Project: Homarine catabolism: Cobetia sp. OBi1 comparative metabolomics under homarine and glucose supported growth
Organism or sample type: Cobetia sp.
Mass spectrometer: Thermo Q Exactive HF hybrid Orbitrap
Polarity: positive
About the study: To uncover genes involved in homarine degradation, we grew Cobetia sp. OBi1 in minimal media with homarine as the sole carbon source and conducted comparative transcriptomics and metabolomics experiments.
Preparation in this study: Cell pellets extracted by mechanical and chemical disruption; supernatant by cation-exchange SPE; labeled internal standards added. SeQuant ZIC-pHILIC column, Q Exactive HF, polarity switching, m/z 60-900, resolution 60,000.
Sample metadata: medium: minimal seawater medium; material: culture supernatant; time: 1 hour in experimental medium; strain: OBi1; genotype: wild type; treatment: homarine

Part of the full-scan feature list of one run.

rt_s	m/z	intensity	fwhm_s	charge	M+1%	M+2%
846	183.965	4.5e4	22	-	-	-
846	252.977	4.0e4	9	-	-	-
846	366.910	2.9e4	8	-	-	-
846	393.956	2.5e4	9	-	-	-
846	518.953	2.1e4	9	-	-	-
847	142.939	1.2e5	33	-	-	-
847	391.959	9.7e4	8	-	-	-
847	133.028	9.3e4	10	-	-	-
847	248.022	3.6e4	10	-	-	-
847	475.837	3.2e4	12	-	-	-
847	333.969	3.1e4	14	-	-	-
847	442.884	2.8e4	17	-	-	-
847	297.898	2.5e4	23	-	-	-
847	580.920	2.2e4	6	-	-	-
847	422.898	2.2e4	9	-	-	-
847	124.076	2.1e4	101	-	-	-
847	585.876	2.0e4	6	-	-	-
847	135.077	2.0e4	41	-	-	-
847	398.911	1.9e4	11	-	-	-
847	260.002	1.4e5	21	-	-	-
847	396.914	7.7e4	13	-	-	-
847	137.984	6.9e4	18	-	-	-
847	221.008	6.3e4	25	-	-	-
847	470.882	6.3e4	9	-	-	-
847	420.901	4.3e4	11	-	-	-
847	350.932	2.6e4	11	-	-	-
848	276.965	8.6e4	17	1	16	23
848	101.108	4.6e4	90	-	-	-
848	114.559	4.5e4	25	-	-	-
848	401.870	4.2e4	16	-	-	-
848	257.933	2.8e4	13	-	-	-
848	294.975	2.3e4	19	-	-	-
848	467.923	2.3e4	7	-	-	-
848	82.053	2.2e4	77	-	-	-
848	299.931	1.9e4	15	-	-	-
849	317.992	7.3e4	15	-	-	-
849	292.015	7.2e4	55	-	-	-
849	281.920	3.7e4	18	-	-	-
849	204.995	3.5e4	23	-	-	-
849	203.998	3.5e4	16	-	-	-
849	344.929	1.8e4	10	-	-	-
849	472.878	1.8e4	7	-	-	-
850	322.947	8.5e4	19	1	22	24
850	262.888	5.0e4	19	-	-	-
850	338.924	3.2e4	18	-	-	-
850	384.935	3.0e4	24	-	-	-
850	164.137	2.2e4	55	-	-	-
850	266.006	2.2e4	50	-	-	-
850	213.160	1.9e4	52	-	-	-
851	142.052	8.1e4	195	-	-	-
851	94.546	3.9e4	22	-	-	-
851	242.990	1.9e4	12	-	-	-
852	303.902	3.5e4	25	-	-	-
852	334.090	1.9e4	22	-	-	-
853	348.968	2.3e4	22	-	-	-
853	284.968	2.0e4	21	-	-	-
853	138.028	1.9e4	20	-	-	-
854	224.979	1.8e5	41	-	-	-
854	282.970	4.8e4	18	-	-	-
854	164.921	4.7e4	19	-	-	-
854	240.957	4.0e4	41	-	-	-
854	284.004	3.7e4	12	-	-	-
854	298.947	3.6e4	15	-	-	-
854	165.064	3.0e4	97	-	-	-
855	223.945	6.5e4	18	-	-	-
856	299.982	2.8e4	16	-	-	-
856	381.025	1.9e4	10	-	-	-
857	226.977	3.3e4	19	-	-	-
857	222.911	2.1e4	21	-	-	-
857	212.986	1.8e4	35	-	-	-
857	220.170	1.8e4	5	-	-	-
859	281.936	2.5e4	14	-	-	-
859	152.082	2.2e4	113	-	-	-
862	181.048	2.2e4	35	-	-	-
862	283.070	2.2e4	111	-	-	-
862	359.139	2.1e4	41	-	-	-
862	184.170	2.1e4	91	-	-	-
863	145.097	2.3e4	20	-	-	-
863	220.920	2.1e4	12	-	-	-
863	131.082	2.1e4	19	-	-	-
863	156.077	2.0e4	29	-	-	-
865	105.043	4.7e4	29	-	-	-
867	137.984	7.3e4	51	-	-	-
867	140.986	2.2e4	33	-	-	-
867	144.928	2.1e4	54	-	-	-
867	239.985	1.9e4	17	-	-	-
867	317.079	1.9e4	83	-	-	-
868	75.101	1.6e5	15	-	-	-
868	94.546	4.7e4	4	-	-	-
869	62.983	5.5e4	87	-	-	-
870	128.954	9.9e4	19	-	-	-
870	95.050	7.1e4	14	-	-	-
871	75.094	2.1e4	227	-	-	-
871	101.080	1.9e4	33	-	-	-
873	343.155	1.9e4	77	-	-	-
874	126.103	1.9e4	177	-	-	-
875	240.999	1.8e4	42	-	-	-
876	94.546	3.6e4	14	-	-	-
876	246.243	2.1e4	17	-	-	-
876	283.009	1.9e4	14	-	-	-
